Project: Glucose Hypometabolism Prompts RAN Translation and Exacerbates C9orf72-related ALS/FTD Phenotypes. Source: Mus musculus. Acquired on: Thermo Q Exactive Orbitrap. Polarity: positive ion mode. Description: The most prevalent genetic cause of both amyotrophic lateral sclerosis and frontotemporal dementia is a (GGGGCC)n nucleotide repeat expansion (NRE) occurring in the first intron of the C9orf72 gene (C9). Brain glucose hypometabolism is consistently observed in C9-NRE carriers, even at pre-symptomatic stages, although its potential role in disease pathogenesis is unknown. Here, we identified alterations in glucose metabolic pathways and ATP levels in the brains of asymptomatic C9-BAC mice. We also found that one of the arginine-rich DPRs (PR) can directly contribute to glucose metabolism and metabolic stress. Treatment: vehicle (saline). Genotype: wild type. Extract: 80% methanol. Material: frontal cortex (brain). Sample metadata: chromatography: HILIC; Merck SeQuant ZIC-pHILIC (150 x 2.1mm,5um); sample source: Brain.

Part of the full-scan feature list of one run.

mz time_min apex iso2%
157.097 8.13 9.3e5 -
70.065 8.13 7.5e5 -
203.138 8.13 6.5e5 -
124.086 8.13 6.4e5 -
277.135 8.15 8.9e6 1
170.092 8.15 3.6e6 1
284.098 8.15 1.7e6 -
231.169 8.17 2.7e6 -
152.056 8.17 8.9e5 -
168.101 8.19 8.0e6 1
88.075 8.19 7.8e5 -
104.107 8.21 1.0e8 -
123.055 8.21 1.3e6 -
222.054 8.21 8.0e5 -
165.050 8.21 5.8e5 -
306.079 8.21 5.6e5 -
229.154 8.25 1.2e6 -
219.097 8.25 5.7e5 -
148.113 8.27 9.0e5 -
104.110 8.27 8.6e5 -
104.107 8.31 1.3e8 -
181.028 8.31 1.5e6 -
105.110 8.37 6.3e6 -
81.044 8.40 9.6e5 -
371.149 8.42 2.8e6 1
104.070 8.42 9.3e5 -
349.167 8.44 8.6e5 -
146.081 8.46 5.1e5 -
123.055 8.48 1.2e6 -
163.109 8.48 9.6e5 -
162.112 8.50 2.8e8 1
160.133 8.50 3.6e7 1
146.117 8.50 3.3e7 -
114.091 8.50 1.2e6 -
194.117 8.52 1.1e6 -
212.127 8.52 5.5e5 -
182.117 8.52 5.4e5 -
211.068 8.52 4.9e5 -
104.107 8.54 2.2e8 -
168.101 8.54 1.4e7 -
105.104 8.56 1.2e6 -
104.107 8.58 2.9e8 -
265.211 8.58 8.1e5 -
270.201 8.58 5.3e5 -
207.206 8.58 5.1e5 -
105.110 8.62 1.7e7 -
189.086 8.64 5.9e5 -
86.096 8.68 3.0e6 -
265.111 8.68 6.2e5 7
182.080 8.72 8.5e6 -
114.091 8.72 1.1e6 -
136.075 8.72 9.3e5 -
104.070 8.72 7.4e5 -
165.054 8.72 6.8e5 -
116.107 8.72 6.7e5 -
134.117 8.74 7.7e5 -
227.085 8.79 5.8e5 -
122.081 8.81 5.5e6 -
161.091 8.81 3.3e6 -
81.044 8.81 1.0e6 -
86.096 8.83 7.2e6 -
173.091 8.83 5.4e5 -
84.081 8.85 6.2e5 -
187.036 8.89 1.3e6 -
118.086 8.91 6.6e6 -
170.092 8.91 6.6e6 1
139.050 8.91 5.2e6 -
185.064 8.93 8.4e5 -
104.107 8.95 1.2e7 -
175.107 8.95 2.1e6 1
83.060 8.98 2.6e6 -
105.042 9.00 8.4e5 -
106.086 9.02 3.2e6 -
157.060 9.02 1.2e6 -
144.982 9.04 9.0e5 -
104.070 9.06 1.7e6 -
203.102 9.06 4.7e5 -
176.139 9.08 5.6e5 -
385.127 9.10 7.8e5 4
176.091 9.13 2.2e6 -
204.108 9.15 1.0e6 -
126.102 9.15 8.9e5 -
252.143 9.15 6.7e5 -
245.073 9.17 1.2e6 -
127.050 9.23 5.0e5 -
106.086 9.25 1.7e7 -
88.075 9.25 5.4e5 -
166.053 9.30 1.1e6 4
219.097 9.30 9.3e5 -
171.112 9.32 8.5e5 -
114.066 9.34 1.8e6 -
90.055 9.34 6.2e5 -
133.073 9.36 2.1e6 -
336.086 9.36 6.0e5 -
247.165 9.36 5.2e5 -
280.091 9.38 4.7e6 -
296.065 9.38 5.9e5 -
537.193 9.40 1.3e6 -
83.060 9.42 3.5e6 -
90.055 9.42 2.3e6 -
515.211 9.42 1.7e6 -
132.065 9.42 6.2e5 -
411.160 9.42 5.5e5 -
258.109 9.44 8.9e7 1
132.076 9.46 7.3e8 -
520.247 9.46 9.9e5 -
542.228 9.46 4.7e5 -
389.178 9.48 9.1e6 2
651.316 9.48 6.3e5 -
132.084 9.52 1.7e6 -
132.071 9.54 7.3e6 -
132.083 9.54 2.3e6 -
132.068 9.54 1.5e6 -
132.066 9.54 1.1e6 -
656.352 9.56 1.0e6 -
416.196 9.56 9.9e5 -
132.076 9.58 9.6e8 -
263.145 9.58 1.2e8 1
133.079 9.58 4.0e7 1
133.073 9.58 9.7e6 -
525.283 9.58 6.9e6 3
90.055 9.58 5.8e6 -
154.058 9.58 3.6e6 -
264.142 9.58 2.1e6 -
285.127 9.58 1.5e6 -
136.047 9.58 8.9e5 -
394.214 9.58 8.0e5 -
170.032 9.58 6.4e5 -
787.421 9.58 6.2e5 -
547.265 9.58 5.1e5 -
678.335 9.60 4.8e5 -
132.080 9.62 4.1e6 -
132.053 9.62 5.4e5 -
132.089 9.66 7.8e5 -
129.065 9.70 7.4e6 -
132.088 9.70 8.3e5 -
114.066 9.72 1.2e7 -
276.143 9.72 1.1e6 -
230.095 9.74 2.1e6 5
217.129 9.74 8.4e5 -
190.129 9.74 7.9e5 -
132.101 9.74 6.2e5 -
90.055 9.76 1.5e7 -
120.065 9.78 8.6e6 -
361.163 9.78 8.0e5 -
131.081 9.78 5.7e5 -
156.076 9.80 4.7e6 -
163.132 9.80 4.0e6 -
132.094 9.80 5.0e5 -
343.163 9.82 6.6e5 -
262.127 9.82 6.2e5 -
102.055 9.82 4.7e5 -
132.072 9.84 2.9e6 -
146.092 9.88 6.8e6 -
83.060 9.88 2.6e6 -
130.050 9.94 6.5e5 -
247.057 9.96 1.6e6 -
248.112 9.96 1.5e6 -
144.982 9.96 7.9e5 -
110.027 9.96 5.3e5 -
104.070 10.00 2.1e7 -
90.055 10.00 3.5e6 -
86.060 10.02 3.6e6 -
156.076 10.04 1.3e7 -
169.058 10.04 3.6e6 -
176.102 10.06 6.9e6 -
84.044 10.06 1.2e6 -
104.070 10.08 2.0e8 -
87.044 10.08 8.7e6 -
147.081 10.08 1.7e6 -
130.053 10.08 4.7e5 -
163.132 10.10 4.2e6 -
143.048 10.10 3.9e6 -
147.076 10.12 3.9e8 1
130.049 10.12 1.1e8 1
293.144 10.12 1.6e6 -
148.079 10.14 2.3e7 1
171.076 10.14 1.0e7 -
128.017 10.14 8.1e6 -
84.044 10.14 2.2e6 -
108.011 10.14 5.5e5 -
104.065 10.14 5.3e5 -
131.053 10.16 6.1e6 -
148.073 10.16 3.2e6 -
147.070 10.16 2.8e6 -
101.071 10.16 1.7e6 -
128.026 10.16 1.3e6 -
147.084 10.16 1.1e6 -
147.068 10.16 1.0e6 -
543.173 10.16 8.2e5 -
130.044 10.16 7.4e5 -
104.070 10.18 2.2e8 1
87.044 10.18 1.6e7 1
86.060 10.18 1.4e7 -
128.070 10.18 3.6e6 -
272.090 10.18 1.7e6 -
126.016 10.18 1.6e6 -
147.066 10.18 5.9e5 -
500.167 10.18 5.0e5 -
522.118 10.20 3.5e6 15
229.084 10.20 2.3e6 5
126.017 10.20 1.4e6 -
397.104 10.20 7.7e5 -
772.147 10.20 6.0e5 38
127.086 10.20 5.2e5 -
126.015 10.20 5.1e5 -
143.048 10.22 1.3e7 5
127.021 10.22 2.3e6 -
479.113 10.22 1.6e6 15
647.132 10.22 1.2e6 20
604.126 10.22 9.2e5 18
105.067 10.22 9.0e5 -
108.011 10.22 8.8e5 -
126.021 10.24 2.7e8 5
167.048 10.24 2.6e7 4
251.035 10.24 2.3e7 9
127.025 10.24 5.9e6 -
376.049 10.24 3.8e6 14
501.064 10.24 2.6e6 15
626.078 10.24 1.1e6 23
518.090 10.24 9.4e5 22
393.076 10.24 6.2e5 -
148.003 10.26 1.4e6 -
84.044 10.26 1.2e6 -
127.018 10.26 9.9e5 -
126.025 10.28 1.3e6 -
170.057 10.30 9.0e5 -
128.070 10.32 2.6e6 -
310.112 10.32 2.4e6 2
274.091 10.32 8.5e5 -
292.101 10.32 7.0e5 -
114.091 10.34 1.3e6 -
158.153 10.34 8.5e5 -
81.044 10.36 7.1e5 -
104.070 10.38 1.1e8 -
574.092 10.38 1.5e6 5
95.060 10.38 5.0e5 -
86.060 10.40 6.4e6 -
132.076 10.42 3.2e7 -
156.076 10.42 6.5e6 -
664.114 10.44 3.4e6 6
123.055 10.44 1.7e6 -
118.061 10.46 6.3e6 -
133.060 10.46 4.9e6 -
83.060 10.48 2.6e6 -
76.039 10.48 1.6e6 -
210.086 10.48 5.4e5 9
315.157 10.48 4.7e5 -
227.113 10.50 2.0e7 1
309.128 10.50 2.3e6 -
266.122 10.52 2.4e6 2
233.112 10.52 6.6e5 -
216.062 10.56 1.7e7 1
118.086 10.56 1.4e6 -
114.091 10.56 1.1e6 -
238.044 10.56 1.0e6 -
198.052 10.56 6.0e5 -
144.982 10.58 9.8e5 45
81.044 10.58 8.6e5 -
130.159 10.60 1.6e6 -
399.143 10.62 5.7e6 4
118.086 10.62 1.4e6 -
171.112 10.62 1.0e6 -
261.143 10.64 7.8e6 1
156.076 10.66 2.2e7 -
223.118 10.66 1.6e6 -
224.102 10.66 4.8e5 -
241.128 10.68 4.6e7 1
106.049 10.68 9.7e6 1
176.102 10.68 7.5e6 1
159.076 10.68 1.8e6 -
110.071 10.68 9.8e5 -
242.125 10.68 6.3e5 -
252.107 10.70 6.2e5 -
426.045 10.72 2.4e6 2
118.086 10.72 1.2e6 -
90.055 10.74 5.4e5 -
637.132 10.74 5.3e5 -
262.049 10.76 1.6e7 3
559.155 10.76 3.8e6 4
591.100 10.76 1.2e6 7
348.046 10.78 6.0e5 -
184.072 10.80 3.7e8 1
531.134 10.80 1.5e7 4
695.130 10.80 2.1e6 7
370.050 10.80 9.4e5 -
81.044 10.80 8.0e5 -
124.999 10.80 6.2e5 -
263.048 10.80 5.1e5 -
348.068 10.82 9.3e7 2
185.070 10.82 1.3e6 -
367.137 10.84 4.5e6 2
136.061 10.84 2.2e6 -
184.079 10.84 1.8e6 -
184.083 10.84 9.9e5 -
206.054 10.86 7.2e5 -
251.068 10.86 5.9e5 -
81.044 10.90 7.0e5 -
232.128 10.92 9.7e6 1
288.073 10.92 2.4e6 22
270.063 10.92 8.3e5 4
132.101 10.92 7.7e5 -
655.151 10.94 6.2e5 -
491.155 10.96 1.2e6 2
233.058 10.98 4.9e5 -
308.089 11.00 1.3e8 4
83.060 11.00 3.2e6 -
615.172 11.00 2.0e6 11
179.048 11.00 1.1e6 5
519.177 11.04 7.1e5 9
102.054 11.06 9.5e5 -
118.086 11.08 1.1e6 -
245.112 11.10 9.7e5 -
81.044 11.10 8.7e5 -
330.071 11.14 4.7e6 6
346.045 11.14 7.2e5 -
102.055 11.16 9.4e6 -
130.044 11.16 5.0e5 -
131.033 11.18 7.5e5 -
295.112 11.18 5.0e5 -
148.060 11.20 7.3e8 1
130.049 11.20 7.5e7 1
171.076 11.20 9.4e6 -
84.044 11.20 5.8e6 -
149.057 11.20 2.6e6 -
189.086 11.20 9.5e5 -
172.059 11.20 4.8e5 -
137.070 11.24 9.2e5 -
489.112 11.27 2.9e6 4
114.091 11.29 1.3e6 -
162.075 11.31 9.3e6 -
144.065 11.31 1.1e6 -
132.076 11.33 8.1e6 -
132.101 11.33 1.1e6 -
118.086 11.35 1.2e6 -
163.132 11.37 4.5e6 -
74.023 11.37 6.2e5 -
134.044 11.41 6.8e7 1
116.034 11.41 4.2e6 -
135.047 11.41 3.8e6 -
88.039 11.41 3.7e6 -
157.060 11.41 1.4e6 -
276.118 11.45 2.1e7 1
212.094 11.45 1.6e7 4
144.101 11.45 2.8e6 -
175.071 11.45 1.9e6 -
137.070 11.45 1.4e6 -
233.148 11.47 3.9e7 1
88.039 11.47 3.3e6 -
231.097 11.47 1.7e6 -
297.033 11.47 5.2e5 -
408.088 11.49 1.1e6 -
249.062 11.49 5.7e5 -
422.104 11.49 4.9e5 -
275.051 11.51 3.6e6 1
205.081 11.51 1.7e6 -
171.112 11.51 1.2e6 -
219.133 11.51 6.9e5 -
83.060 11.55 2.9e6 -
470.142 11.55 7.6e5 -
416.070 11.55 7.4e5 -
310.112 11.57 4.2e6 2
256.092 11.57 2.4e6 -
260.196 11.59 5.7e6 1
190.070 11.59 3.3e6 1
212.052 11.59 1.4e6 -
143.029 11.59 8.5e5 -
234.076 11.59 7.8e5 5
295.149 11.59 7.5e5 -
292.101 11.59 6.8e5 -
142.026 11.61 3.6e7 1
283.044 11.61 3.5e6 2
277.138 11.61 1.5e6 -
380.122 11.61 1.3e6 4
220.081 11.61 1.2e6 -
164.008 11.61 6.6e5 -
424.063 11.61 6.3e5 -
112.086 11.61 4.8e5 -
132.101 11.65 8.7e5 -
271.103 11.65 6.4e5 -
384.113 11.69 5.1e6 2
173.020 11.73 1.3e6 -
247.128 11.77 8.0e5 -
104.070 11.80 2.5e6 -
163.132 11.82 4.8e6 -
235.091 11.82 7.4e5 -
560.077 11.83 1.7e6 4
134.044 11.85 1.2e7 1
223.074 11.85 1.6e6 5
220.003 11.85 6.4e5 -
176.055 11.87 3.1e7 1
116.034 11.87 9.2e5 -
351.102 11.87 6.5e5 -
205.081 11.87 5.9e5 -
198.036 11.89 6.0e7 1
158.044 11.89 5.6e6 1
373.084 11.89 3.5e6 2
239.063 11.89 2.9e6 1
214.010 11.89 2.5e6 8
88.039 11.89 8.9e5 -
